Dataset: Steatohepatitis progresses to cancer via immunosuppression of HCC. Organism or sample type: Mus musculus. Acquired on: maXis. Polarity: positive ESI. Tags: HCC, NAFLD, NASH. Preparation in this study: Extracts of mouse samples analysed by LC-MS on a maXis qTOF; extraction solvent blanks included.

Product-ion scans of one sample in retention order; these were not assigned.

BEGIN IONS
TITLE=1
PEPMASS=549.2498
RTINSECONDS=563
86.0933 5
87.0198 4
109.1054 3
131.0690 11
141.9897 4
184.0731 18
195.0039 4
226.1542 4
259.1139 4
305.3069 4
337.1929 4
380.2266 4
392.2474 4
405.2023 8
405.3505 7
419.1877 5
419.2283 6
420.2192 4
421.2376 5
433.1990 21
449.2295 4
461.1898 5
493.2166 4
493.2552 10
501.3188 5
521.2529 8
522.2543 5
549.2493 100
END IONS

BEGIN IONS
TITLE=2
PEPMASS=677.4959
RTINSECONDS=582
85.1023 4
99.0793 3
155.0183 3
184.0706 6
196.0624 6
197.1306 3
198.0959 3
212.1457 3
231.1063 3
274.1821 3
285.1761 3
289.1068 3
293.1083 3
299.2676 4
309.8377 3
337.2396 3
349.2672 31
353.2757 4
355.2036 4
363.2470 8
364.2502 3
365.2498 4
376.2938 4
504.3367 4
511.8482 3
674.4688 4
675.4905 7
677.4946 100
END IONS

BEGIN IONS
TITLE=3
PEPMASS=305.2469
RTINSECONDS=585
93.0529 11
95.0860 11
109.1014 9
111.1142 9
117.0678 10
121.0598 13
121.0992 24
123.1177 9
125.1002 11
131.0726 10
135.1156 15
136.1258 13
147.1181 12
149.1348 19
159.1113 17
161.0979 23
163.1161 14
173.1303 9
189.1565 9
195.1377 10
210.1527 13
221.1496 27
235.1913 15
259.2082 23
269.2279 13
289.1798 9
303.2278 26
305.2501 100
END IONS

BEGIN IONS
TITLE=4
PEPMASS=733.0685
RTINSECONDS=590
339.2191 5
376.2740 25
376.7736 12
377.2790 3
379.2815 100
380.2842 20
381.2910 2
554.4223 13
554.9214 12
555.4262 4
END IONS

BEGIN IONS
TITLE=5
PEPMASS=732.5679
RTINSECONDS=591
339.2206 3
376.2731 19
376.7729 9
377.2743 4
379.2815 100
380.2838 17
554.4191 17
554.9210 13
555.4288 4
END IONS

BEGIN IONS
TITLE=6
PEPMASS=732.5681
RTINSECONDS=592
339.2194 2
376.2735 13
376.7764 7
379.2814 100
380.2859 15
554.4203 8
554.9238 5
555.4266 2
END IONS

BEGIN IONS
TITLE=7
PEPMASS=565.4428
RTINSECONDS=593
86.0973 2
104.0698 2
104.1058 9
145.0852 26
156.0414 5
170.1554 11
184.0681 8
185.0773 4
202.9128 2
225.1820 3
245.2184 2
281.0766 5
282.0817 3
293.2090 2
294.2055 2
295.2215 7
296.2314 3
315.2298 2
333.1720 2
385.2565 3
386.2577 2
544.4706 2
547.3347 3
562.4781 6
563.3356 2
563.4245 4
563.4881 3
565.4452 100
END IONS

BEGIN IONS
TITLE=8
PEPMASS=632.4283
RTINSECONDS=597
173.0225 2
198.0538 10
216.0628 100
217.0656 7
218.0695 4
629.4498 4
630.4360 2
632.4337 8
END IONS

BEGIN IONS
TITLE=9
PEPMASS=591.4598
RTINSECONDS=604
104.1085 1
184.0749 1
215.1034 1
293.2080 5
321.2399 5
322.2389 1
418.2149 1
431.1917 1
432.1881 1
433.2427 1
445.2421 1
446.2329 1
447.2207 1
460.2289 2
461.2365 1
474.2395 1
487.2441 1
488.2528 1
505.2242 1
506.2157 1
532.2385 1
533.2523 4
534.2625 1
588.8604 1
591.4596 100
END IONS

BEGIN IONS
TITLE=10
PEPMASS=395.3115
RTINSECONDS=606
97.0635 4
114.0905 6
133.1058 4
139.0758 3
172.0616 5
187.1493 3
191.0770 4
214.0719 5
217.0758 3
217.1915 4
237.0772 4
241.1566 4
245.1253 3
255.2037 4
257.2222 4
259.2068 3
296.1417 3
324.2892 4
328.0123 4
328.1717 3
332.3147 3
378.2989 4
389.7962 6
393.2062 3
393.2365 3
393.3015 8
393.3663 4
395.3125 100
END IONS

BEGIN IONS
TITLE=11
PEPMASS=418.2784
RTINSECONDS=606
83.0808 11
85.0666 10
95.0811 24
106.0661 100
120.0728 9
132.0789 9
138.0539 9
140.1137 9
163.0713 9
171.1389 30
177.0443 9
178.1224 14
195.1111 9
272.2073 11
275.1993 9
293.1363 9
332.2007 9
337.2229 9
351.2357 10
371.1876 9
384.2855 67
385.2932 16
389.2417 13
401.3448 15
416.1840 9
416.2647 15
416.3195 14
418.2785 98
END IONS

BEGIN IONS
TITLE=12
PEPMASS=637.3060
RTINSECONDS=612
147.1181 6
163.0177 1
239.0478 4
337.0250 21
338.0290 3
355.0427 1
393.0878 20
394.0892 2
469.1189 3
525.1801 16
526.1807 4
527.1845 1
581.2426 60
582.2456 16
583.2505 2
633.4763 2
634.4732 3
635.4802 2
637.3047 100
END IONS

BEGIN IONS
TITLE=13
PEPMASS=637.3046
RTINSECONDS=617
337.0239 9
337.2337 7
338.2438 3
393.0852 7
525.1783 6
581.2411 20
582.2455 5
635.4847 100
637.3057 48
END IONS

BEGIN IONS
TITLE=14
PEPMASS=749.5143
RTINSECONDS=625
137.0595 2
184.0734 3
185.0772 2
202.1215 2
313.2823 2
314.9569 2
351.2813 1
363.2468 4
364.2474 1
365.2664 15
366.2738 3
371.2367 2
389.1891 2
392.2885 2
394.2395 1
395.2237 2
407.2369 16
408.2437 5
453.2087 1
464.3343 2
497.7051 2
590.3491 2
745.5164 2
746.5193 4
746.5967 3
746.6572 2
747.5378 3
749.5152 100
END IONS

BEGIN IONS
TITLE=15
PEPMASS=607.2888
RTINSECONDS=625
98.0128 4
184.0751 8
263.1230 3
279.2338 3
358.2310 3
434.2034 5
447.2143 8
448.2265 5
459.2158 4
460.2263 5
461.2296 5
462.2402 5
473.2291 3
507.2453 3
508.2455 3
532.3928 3
533.2485 5
534.2526 9
535.2712 16
536.2687 11
550.2605 4
557.8619 3
578.2610 5
604.3670 5
604.4188 6
605.3970 7
605.4749 18
607.2895 100
END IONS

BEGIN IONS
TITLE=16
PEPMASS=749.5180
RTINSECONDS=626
81.0692 3
157.1264 2
184.0770 3
185.0750 4
249.2021 3
254.7738 4
268.0832 3
273.1483 3
307.2644 5
311.2977 5
312.0847 3
313.1286 3
325.1403 2
339.1970 3
363.2763 2
365.2619 17
366.2699 4
393.6994 2
407.2420 14
468.2743 3
524.4933 3
607.3506 3
730.5358 3
746.4655 6
746.5767 5
747.5025 6
747.5647 5
749.5154 100
END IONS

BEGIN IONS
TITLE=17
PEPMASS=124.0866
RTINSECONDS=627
116.6246 5
124.0871 100
END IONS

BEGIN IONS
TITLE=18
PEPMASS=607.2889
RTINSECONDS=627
104.1098 7
141.1256 3
184.0731 14
297.2457 4
327.2306 15
340.2245 7
343.2101 4
352.3254 5
357.2235 5
358.2372 3
359.7424 3
367.3153 4
431.1922 3
433.2057 4
460.2262 5
461.2296 6
462.2254 4
490.2644 4
533.2548 7
535.2664 11
536.2896 5
578.2540 4
580.2623 4
595.8592 3
604.4673 7
605.3716 7
605.4670 31
607.2920 100
END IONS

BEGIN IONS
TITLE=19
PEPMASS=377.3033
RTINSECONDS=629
99.0806 3
105.0689 2
131.0021 3
145.0070 2
153.0038 2
174.9997 3
179.1041 3
179.1413 17
181.0547 2
190.0046 2
203.0243 6
217.1308 2
219.0149 2
227.0447 3
278.8752 3
287.1995 2
297.1318 2
329.1013 2
332.2408 3
335.1161 2
335.3089 4
338.0695 2
339.1806 7
355.1979 5
357.1949 10
375.2385 7
375.2934 8
377.3020 100
END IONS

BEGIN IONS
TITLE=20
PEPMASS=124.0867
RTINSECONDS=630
83.0642 5
124.0864 100
END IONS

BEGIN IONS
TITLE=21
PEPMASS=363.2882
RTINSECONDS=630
134.9259 4
149.0288 3
154.1641 4
165.0906 4
205.0207 2
207.0372 7
211.0264 4
215.0082 4
218.1544 9
251.0484 5
262.2379 4
263.1961 5
307.2604 6
318.2778 4
339.2126 15
341.2242 7
343.2838 5
344.2985 4
357.2326 11
361.2303 7
361.3251 4
363.2876 100
END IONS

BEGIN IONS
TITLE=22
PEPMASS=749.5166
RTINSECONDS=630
100.0838 1
137.0492 2
182.0762 1
184.0763 3
203.1495 1
306.2727 2
337.2333 3
340.2640 2
349.2711 4
365.2648 3
391.2120 2
391.2850 7
392.2851 2
395.3109 1
407.2479 2
429.1949 2
435.2714 10
436.2368 2
436.2741 4
437.2740 1
586.4456 2
644.3999 2
719.4014 2
732.5947 1
746.4771 2
746.5994 2
747.4782 3
749.5170 100
END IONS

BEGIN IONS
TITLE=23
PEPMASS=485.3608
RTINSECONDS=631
83.0849 2
109.1017 2
123.1225 3
149.0968 2
163.1133 3
168.0470 2
176.0079 2
190.0773 3
229.1064 2
241.1205 2
283.2590 3
291.8028 4
313.2832 2
320.9581 3
325.0057 3
357.2359 4
400.2746 3
414.2592 3
437.3087 3
442.1113 2
454.3282 5
467.3585 3
468.3430 3
475.3608 4
482.3104 6
482.3724 12
483.3457 65
485.3599 100
END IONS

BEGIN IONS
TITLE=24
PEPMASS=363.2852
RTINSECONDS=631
80.9455 5
89.0592 6
95.0848 6
99.1141 6
122.0360 6
127.0327 4
145.0991 4
150.0233 5
190.0641 4
215.1654 6
231.2110 4
260.1076 4
269.2273 4
295.1092 2
299.2615 4
301.1918 4
305.1703 5
314.7072 3
318.2811 5
321.2090 4
324.7044 5
329.3207 5
339.2166 11
340.2169 4
357.2167 7
360.3161 4
361.2875 7
363.2832 100
END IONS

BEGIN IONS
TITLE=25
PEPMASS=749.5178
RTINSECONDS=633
184.0729 9
277.2233 4
286.1672 5
310.2473 4
314.2868 4
317.2151 4
327.1452 4
337.2271 8
339.2665 4
350.2903 5
365.2661 6
365.3024 4
389.3103 4
407.2430 8
435.2701 17
436.2745 5
463.1396 4
463.2859 6
566.3528 4
625.4927 4
746.4170 6
746.5145 4
746.5568 4
747.3751 4
747.4650 5
747.5096 9
747.5735 6
749.5213 100
END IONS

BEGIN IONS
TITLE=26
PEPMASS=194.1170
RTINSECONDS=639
95.0866 7
135.0440 41
136.0440 8
150.0644 10
166.1095 7
194.1189 100
END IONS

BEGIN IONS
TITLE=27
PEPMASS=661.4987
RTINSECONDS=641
84.0821 2
170.0894 3
170.9654 2
184.0730 2
186.0772 3
229.0046 2
306.1804 2
337.2346 10
338.2332 2
347.2556 4
361.2273 2
365.2622 2
412.3280 2
424.0622 2
437.2739 2
438.3941 2
486.8417 2
514.8584 2
625.4760 2
646.4677 2
651.0427 3
652.0918 2
658.4637 3
658.4768 3
659.3439 3
659.3867 3
659.4752 9
661.5026 100
END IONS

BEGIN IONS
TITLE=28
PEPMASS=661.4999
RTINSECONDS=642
117.0878 3
137.0429 2
181.0538 2
186.0777 3
202.0532 2
261.1880 2
330.2444 2
337.2336 22
338.2318 3
347.2493 2
359.2220 2
361.1434 2
365.2686 2
411.3350 3
431.2797 2
435.3290 2
454.3265 2
503.2482 2
538.3743 2
657.4654 2
658.2966 2
658.3491 3
658.4649 5
659.3217 2
659.3544 3
659.4244 2
659.4854 9
661.5007 100
END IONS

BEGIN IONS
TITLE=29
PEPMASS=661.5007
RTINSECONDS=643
95.0861 2
128.0621 2
140.0697 3
146.1703 2
214.0261 2
218.1605 3
220.1111 2
251.0477 2
274.1887 2
277.1945 2
282.2882 3
337.2317 21
338.2318 2
347.2547 5
348.2558 3
351.7226 2
361.1574 2
365.2628 3
479.8557 2
520.4656 2
591.5092 2
593.4171 2
641.3948 2
658.9860 2
659.3354 2
659.4244 3
659.4832 11
661.5005 100
END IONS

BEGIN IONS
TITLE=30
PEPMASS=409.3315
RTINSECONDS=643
95.0823 17
113.1316 22
127.1468 25
131.0843 19
137.0609 15
149.0958 15
151.0733 23
165.0915 27
169.0918 15
177.0890 25
179.1142 15
183.1103 16
195.1050 23
205.1208 22
213.1654 19
237.1427 19
247.1576 23
265.1810 30
279.1999 17
284.2042 20
321.2355 17
335.2505 23
339.1978 19
391.3253 18
407.2776 23
407.3093 30
407.3644 28
409.3275 100
END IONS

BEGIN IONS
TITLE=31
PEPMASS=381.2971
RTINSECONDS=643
110.0626 11
116.0711 18
121.1055 11
163.0285 8
167.0288 12
173.0450 10
174.9869 15
179.0468 20
187.1518 9
188.1405 12
189.0036 14
192.0052 11
199.1513 9
203.0198 10
213.0424 12
217.0135 14
227.1087 11
233.0711 9
239.1949 11
263.1743 11
279.1128 10
339.1823 15
339.2303 10
357.1394 12
357.1648 9
357.2016 30
361.1866 8
381.3026 100
END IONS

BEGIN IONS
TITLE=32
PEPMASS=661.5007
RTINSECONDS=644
125.0003 2
128.0746 2
161.1373 3
169.1333 2
173.1302 2
179.1463 3
184.1220 2
186.1254 2
199.1479 2
226.1265 3
239.1695 2
277.1768 3
337.2347 60
338.2333 9
342.2313 2
344.9471 3
347.2529 19
429.2908 2
481.8469 3
506.3422 2
524.5005 5
593.2877 3
657.4183 3
658.4576 5
658.4944 5
659.3655 5
659.4837 15
661.5055 100
END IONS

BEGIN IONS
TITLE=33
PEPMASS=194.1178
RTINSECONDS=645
123.1163 8
125.9869 8
126.9861 4
135.0468 18
194.1197 100
END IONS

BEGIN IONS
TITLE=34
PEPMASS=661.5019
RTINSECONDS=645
253.0601 1
321.2555 1
337.2350 61
338.2382 6
347.2554 21
348.2589 4
623.0261 1
658.4635 4
659.4222 3
659.4917 8
661.5009 100
END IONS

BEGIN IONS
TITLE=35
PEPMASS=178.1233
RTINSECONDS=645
119.0487 17
135.9252 5
173.9456 6
178.1199 100
END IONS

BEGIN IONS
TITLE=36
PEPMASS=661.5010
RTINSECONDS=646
337.2348 64
338.2376 12
339.2378 1
347.2571 15
348.2603 3
658.4740 2
659.3503 1
659.4647 2
661.5005 100
END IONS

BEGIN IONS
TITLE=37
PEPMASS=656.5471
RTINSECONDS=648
86.0983 3
159.0840 5
161.1007 4
161.1328 6
219.9176 4
229.1635 4
242.1458 4
279.2278 11
280.2349 3
297.2452 19
298.2552 4
299.2430 3
307.2684 7
315.2519 10
325.2733 13
334.1946 3
337.1923 5
337.2351 100
338.2410 4
347.2543 31
363.2418 5
423.3804 3
459.4321 4
488.2229 3
612.4210 4
622.5148 3
653.4243 3
654.4829 4
END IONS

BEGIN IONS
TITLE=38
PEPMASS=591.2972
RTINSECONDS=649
126.0553 6
140.0661 6
186.0793 8
190.1222 7
204.0887 20
272.2322 6
279.2312 6
291.2523 6
297.2388 6
339.2367 6
369.1939 8
369.3522 20
383.3015 6
445.2620 6
478.2363 7
490.2245 5
503.2523 5
504.2560 12
527.2690 10
563.2712 13
572.4998 5
575.4646 5
580.3311 7
588.4372 16
588.4911 5
589.3800 9
589.4378 33
591.2953 100
END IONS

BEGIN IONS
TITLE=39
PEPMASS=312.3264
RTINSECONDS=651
111.1214 10
149.0925 5
184.1653 20
221.0989 9
227.0105 16
230.1491 11
236.2468 7
237.2151 8
256.2614 15
257.2665 4
271.1531 11
272.0311 8
275.2017 12
276.8806 11
287.1163 8
295.1257 12
310.3119 29
312.3279 100
END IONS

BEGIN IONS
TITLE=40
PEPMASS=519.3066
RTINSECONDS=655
123.0832 12
137.0606 18
158.0966 12
163.0373 11
214.0310 11
218.1544 23
226.1274 24
267.1387 11
269.1465 11
285.2392 11
328.2010 14
336.2991 13
342.2029 12
381.2371 14
390.1983 12
395.4852 16
448.3731 11
458.3105 11
467.2744 11
477.3303 13
499.3777 11
516.3735 20
516.4523 11
516.4968 11
516.5656 12
517.3489 16
517.3889 13
519.3060 100
END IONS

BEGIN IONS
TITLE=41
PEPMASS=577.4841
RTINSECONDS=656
83.0849 8
96.0868 3
106.0484 3
119.0868 3
131.0717 6
133.0974 3
173.1310 3
184.0755 5
218.0191 3
226.0878 3
236.1837 4
263.2303 3
279.2295 5
280.2426 4
379.2441 3
397.2352 3
453.9368 3
481.9349 3
517.1393 3
557.4479 6
559.4581 4
562.4859 5
568.3819 3
574.4354 6
575.3198 4
575.3799 5
575.4531 4
577.4838 100
END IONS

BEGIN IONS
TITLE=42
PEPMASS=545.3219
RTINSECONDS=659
114.0891 4
116.0683 4
137.0619 7
165.0906 10
187.1007 4
204.1449 4
205.0874 3
226.0135 5
229.1973 5
245.1656 4
246.0961 5
251.9481 5
281.0726 4
312.1781 4
313.1938 4
330.9682 4
364.2347 5
399.3742 3
417.3693 10
427.3611 4
429.3713 4
529.4398 3
532.8412 3
542.4137 6
542.4639 8
542.6841 4
543.3937 15
545.3243 100
END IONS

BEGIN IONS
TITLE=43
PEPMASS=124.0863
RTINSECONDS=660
109.9647 7
124.0865 100
END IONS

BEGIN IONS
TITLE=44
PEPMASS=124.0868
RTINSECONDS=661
84.0517 3
124.0887 100
END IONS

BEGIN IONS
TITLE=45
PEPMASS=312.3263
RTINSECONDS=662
85.0997 7
117.0723 12
118.9672 10
137.0949 6
229.1442 28
233.7984 5
265.1226 8
288.0968 8
292.6771 7
310.3100 19
312.3231 100
END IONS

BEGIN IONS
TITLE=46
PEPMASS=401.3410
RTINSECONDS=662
83.0856 8
86.0926 10
104.0930 15
109.1015 10
133.0992 7
137.9617 7
147.1184 8
156.1337 7
163.0780 8
178.9616 7
185.1292 11
187.1407 8
203.1872 8
225.1690 8
247.2471 8
271.1838 8
292.9750 7
330.1664 8
362.1866 7
365.3205 7
370.7896 7
373.2100 9
382.3534 8
383.3249 12
396.3663 7
399.2609 19
399.3101 7
401.3435 100
END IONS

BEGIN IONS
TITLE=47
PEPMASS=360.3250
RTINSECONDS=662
83.0825 5
95.0843 6
105.0704 41
106.0739 10
109.0994 6
122.0935 36
169.1028 4
177.9664 6
178.9676 6
209.1857 4
238.9744 4
264.2614 6
283.2786 5
294.9098 4
332.1906 4
341.2997 4
342.2992 5
360.3280 100
END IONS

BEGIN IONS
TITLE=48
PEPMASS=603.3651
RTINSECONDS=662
147.0846 8
148.1193 5
160.0884 6
164.9319 6
203.1335 5
243.2122 5
259.0331 6
267.1754 8
271.1242 6
277.1045 8
355.2075 6
382.1933 6
394.3668 8
425.7502 7
429.3266 6
442.1364 5
465.2228 8
474.7773 8
542.3275 5
558.4534 5
568.5007 5
579.8091 5
585.3664 6
600.4063 7
601.3701 6
601.4077 14
601.4656 7
603.3684 100
END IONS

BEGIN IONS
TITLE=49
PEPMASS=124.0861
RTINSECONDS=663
83.0606 3
84.0611 4
124.0858 100
END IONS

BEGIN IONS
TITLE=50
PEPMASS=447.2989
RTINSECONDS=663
98.0669 3
107.0852 4
123.1184 3
155.0143 4
165.0885 15
170.0572 3
183.0435 4
187.1021 7
188.0913 4
203.1152 3
214.1272 4
216.1346 6
230.1532 10
231.1535 13
245.1600 3
388.2420 3
389.2196 9
390.2191 3
391.2436 5
403.2433 5
427.3552 9
428.3651 16
430.2774 7
431.2625 9
444.3690 4
445.2707 7
445.3612 6
447.2980 100
END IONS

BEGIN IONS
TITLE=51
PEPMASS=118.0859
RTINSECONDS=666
116.9721 28
117.9593 12
118.0857 100
END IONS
